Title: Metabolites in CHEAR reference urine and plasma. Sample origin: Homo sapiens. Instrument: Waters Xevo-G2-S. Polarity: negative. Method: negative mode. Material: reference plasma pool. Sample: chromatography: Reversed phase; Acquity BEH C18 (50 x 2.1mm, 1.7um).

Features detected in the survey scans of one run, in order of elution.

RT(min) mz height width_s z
3.04 1003.287 9.4e3 5 -
3.04 938.331 9.1e3 6 -
3.04 821.422 9.0e3 6 -
3.04 1174.173 7.4e3 7 -
3.04 1114.212 6.4e3 5 -
3.04 996.294 6.2e3 7 -
3.04 332.752 5.4e3 7 -
3.04 594.574 4.6e3 5 -
3.04 1088.890 2.5e3 4 -
3.06 675.513 1.3e4 7 -
3.06 913.325 1.3e4 7 -
3.06 940.294 8.6e3 6 -
3.06 1120.203 7.3e3 5 -
3.06 806.444 7.0e3 8 -
3.06 1177.168 6.6e3 6 -
3.06 771.461 6.5e3 6 -
3.06 686.518 6.3e3 8 -
3.06 828.375 5.1e3 7 -
3.06 1034.212 4.8e3 6 -
3.06 390.707 4.3e3 7 -
3.06 742.500 4.0e3 5 -
3.06 860.347 3.6e3 5 -
3.08 456.701 1.2e4 6 -
3.08 744.488 7.5e3 7 -
3.08 396.745 4.7e3 7 -
3.08 334.792 4.3e3 7 -
3.08 338.785 4.1e3 8 -
3.11 170.944 1.1e4 5 -
3.11 434.864 8.9e3 3 -
3.11 172.942 3.3e3 4 -
3.13 526.857 1.0e4 4 -
3.15 521.915 1.0e4 4 -
3.15 1122.781 9.9e3 4 -
3.15 385.938 7.5e3 4 -
3.15 852.834 7.0e3 7 -
3.15 790.838 5.7e3 5 -
3.15 725.891 5.3e3 4 -
3.15 725.860 4.6e3 5 -
3.18 320.034 1.3e4 5 -
3.18 388.022 1.2e4 4 -
